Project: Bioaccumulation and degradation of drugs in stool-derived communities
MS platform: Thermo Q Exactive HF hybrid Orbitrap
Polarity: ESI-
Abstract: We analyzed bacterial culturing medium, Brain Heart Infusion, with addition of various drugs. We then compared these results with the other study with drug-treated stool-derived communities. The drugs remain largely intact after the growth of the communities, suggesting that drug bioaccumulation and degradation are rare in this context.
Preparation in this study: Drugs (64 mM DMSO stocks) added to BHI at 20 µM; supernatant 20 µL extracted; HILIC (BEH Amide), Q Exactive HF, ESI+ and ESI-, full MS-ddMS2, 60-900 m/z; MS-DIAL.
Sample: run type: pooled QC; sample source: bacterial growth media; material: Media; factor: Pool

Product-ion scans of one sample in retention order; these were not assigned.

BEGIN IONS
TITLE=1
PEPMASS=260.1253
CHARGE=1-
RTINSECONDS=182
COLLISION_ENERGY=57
63.048 8
88.039 10
92.934 12
113.035 12
115.003 9
124.892 10
131.081 18
144.114 61
145.097 56
188.103 18
216.135 22
225.088 9
230.125 11
242.113 35
260.127 100
END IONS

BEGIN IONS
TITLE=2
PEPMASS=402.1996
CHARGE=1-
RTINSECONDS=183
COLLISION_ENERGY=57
128.035 49
176.922 44
273.156 46
354.900 48
355.838 47
400.371 48
402.199 100
END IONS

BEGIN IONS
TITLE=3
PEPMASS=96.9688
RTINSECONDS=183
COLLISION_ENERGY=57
78.958 100
96.969 12
END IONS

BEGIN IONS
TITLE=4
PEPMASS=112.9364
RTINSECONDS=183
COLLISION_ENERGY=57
63.961 2
68.995 39
78.035 1
79.956 39
112.936 100
END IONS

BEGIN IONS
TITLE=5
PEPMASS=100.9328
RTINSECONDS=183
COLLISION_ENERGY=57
51.790 78
67.224 66
98.580 77
100.933 100
END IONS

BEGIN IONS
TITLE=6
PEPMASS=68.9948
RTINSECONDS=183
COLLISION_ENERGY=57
53.312 8
59.550 9
68.995 100
END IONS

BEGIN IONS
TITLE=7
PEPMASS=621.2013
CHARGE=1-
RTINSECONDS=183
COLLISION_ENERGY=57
63.970 100
171.177 79
181.831 96
359.720 76
479.149 91
END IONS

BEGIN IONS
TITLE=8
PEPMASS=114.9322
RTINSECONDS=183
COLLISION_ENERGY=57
79.956 18
81.952 18
81.960 4
114.932 100
END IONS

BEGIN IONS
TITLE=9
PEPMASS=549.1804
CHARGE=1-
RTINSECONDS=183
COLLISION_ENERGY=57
62.954 85
77.192 85
89.553 83
98.183 92
127.596 88
143.745 86
190.941 88
206.750 100
END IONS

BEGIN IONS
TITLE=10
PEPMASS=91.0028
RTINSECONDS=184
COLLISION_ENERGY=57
51.055 89
52.020 83
52.036 80
52.934 73
53.067 74
53.938 96
54.043 89
56.923 94
57.087 73
74.012 100
74.915 80
75.882 81
88.939 95
END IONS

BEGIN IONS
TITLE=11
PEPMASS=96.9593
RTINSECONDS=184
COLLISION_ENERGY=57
78.958 12
79.956 22
96.959 100
END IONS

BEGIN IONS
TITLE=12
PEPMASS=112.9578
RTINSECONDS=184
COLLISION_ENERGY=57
57.053 1
63.961 4
68.995 30
79.956 100
END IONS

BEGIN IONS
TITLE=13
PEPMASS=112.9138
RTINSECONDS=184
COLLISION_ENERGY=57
50.985 2
63.961 3
68.995 24
79.956 100
84.099 2
112.916 3
END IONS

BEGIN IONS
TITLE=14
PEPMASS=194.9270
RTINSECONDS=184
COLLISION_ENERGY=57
79.956 7
96.959 100
96.980 1
194.926 1
END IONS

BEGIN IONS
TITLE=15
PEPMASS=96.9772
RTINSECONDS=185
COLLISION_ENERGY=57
78.958 15
79.956 100
END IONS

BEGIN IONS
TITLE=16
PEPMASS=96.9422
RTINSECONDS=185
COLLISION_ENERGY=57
78.958 12
79.956 100
END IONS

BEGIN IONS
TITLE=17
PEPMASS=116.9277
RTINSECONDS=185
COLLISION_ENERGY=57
73.029 12
99.925 73
104.946 6
116.928 100
END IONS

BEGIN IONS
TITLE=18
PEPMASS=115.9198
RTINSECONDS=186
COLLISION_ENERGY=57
53.416 18
55.427 23
98.232 22
99.925 77
115.920 100
END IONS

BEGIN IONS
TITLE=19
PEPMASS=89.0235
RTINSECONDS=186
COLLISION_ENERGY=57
55.796 45
89.023 100
END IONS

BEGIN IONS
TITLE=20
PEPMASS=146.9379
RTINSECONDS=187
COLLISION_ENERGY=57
54.531 40
57.738 53
60.791 46
69.795 42
87.007 62
102.948 100
123.946 67
144.611 50
END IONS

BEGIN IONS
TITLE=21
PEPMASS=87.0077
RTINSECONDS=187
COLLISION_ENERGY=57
53.481 82
71.273 95
73.210 100
END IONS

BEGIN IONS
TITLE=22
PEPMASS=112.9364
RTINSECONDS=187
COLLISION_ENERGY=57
67.055 1
68.995 100
79.956 6
112.936 13
END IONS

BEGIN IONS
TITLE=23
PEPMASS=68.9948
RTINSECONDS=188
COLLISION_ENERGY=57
53.859 10
68.995 100
END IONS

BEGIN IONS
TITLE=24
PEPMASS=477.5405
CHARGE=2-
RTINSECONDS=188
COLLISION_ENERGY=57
66.758 48
78.958 100
81.858 54
87.018 57
103.155 49
111.019 79
192.563 57
324.238 54
324.765 56
777.037 63
END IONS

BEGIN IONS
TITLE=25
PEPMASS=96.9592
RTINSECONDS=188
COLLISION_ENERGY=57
78.958 100
79.956 19
91.879 2
96.959 89
END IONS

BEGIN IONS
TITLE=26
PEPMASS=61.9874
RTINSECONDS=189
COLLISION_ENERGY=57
55.496 6
61.987 100
END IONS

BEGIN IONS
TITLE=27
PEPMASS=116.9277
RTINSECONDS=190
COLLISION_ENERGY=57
64.885 3
73.028 7
99.925 72
116.928 100
END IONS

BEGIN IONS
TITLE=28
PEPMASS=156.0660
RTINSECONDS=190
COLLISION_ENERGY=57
52.840 35
74.352 38
82.477 41
88.415 39
104.943 42
118.474 47
123.100 36
142.767 38
156.066 100
END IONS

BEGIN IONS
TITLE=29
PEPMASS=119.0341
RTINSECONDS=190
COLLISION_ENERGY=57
52.637 92
60.818 85
73.525 100
END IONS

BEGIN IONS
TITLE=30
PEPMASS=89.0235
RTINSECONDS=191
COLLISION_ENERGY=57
56.880 37
57.245 45
72.848 34
78.871 38
89.024 100
END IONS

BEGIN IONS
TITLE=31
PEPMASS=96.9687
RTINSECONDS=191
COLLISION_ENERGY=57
61.975 1
78.958 100
79.956 5
96.968 8
END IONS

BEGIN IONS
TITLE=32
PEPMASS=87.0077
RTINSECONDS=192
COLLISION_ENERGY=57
75.605 100
END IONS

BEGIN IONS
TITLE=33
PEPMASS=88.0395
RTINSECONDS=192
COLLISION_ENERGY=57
52.155 35
61.717 33
65.911 42
69.305 34
88.039 100
END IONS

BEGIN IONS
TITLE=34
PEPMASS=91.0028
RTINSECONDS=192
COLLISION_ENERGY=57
53.845 100
60.881 90
81.102 94
END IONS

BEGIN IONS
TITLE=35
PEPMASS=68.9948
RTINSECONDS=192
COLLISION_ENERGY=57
60.315 7
68.995 100
END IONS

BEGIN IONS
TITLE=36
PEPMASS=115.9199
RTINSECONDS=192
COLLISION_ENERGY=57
67.904 30
93.039 30
99.925 57
104.080 32
115.920 100
END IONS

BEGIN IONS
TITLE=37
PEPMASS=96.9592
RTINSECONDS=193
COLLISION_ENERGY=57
51.982 1
78.958 100
79.956 5
96.959 27
END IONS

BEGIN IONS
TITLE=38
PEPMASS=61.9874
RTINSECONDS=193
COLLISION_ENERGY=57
53.301 3
56.509 4
61.987 100
END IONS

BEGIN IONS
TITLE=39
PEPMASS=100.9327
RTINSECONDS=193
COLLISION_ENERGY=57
53.822 97
56.861 92
82.407 100
85.697 94
END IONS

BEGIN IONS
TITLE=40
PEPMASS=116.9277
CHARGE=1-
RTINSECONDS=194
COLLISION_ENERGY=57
73.028 6
99.925 68
104.953 3
116.928 100
END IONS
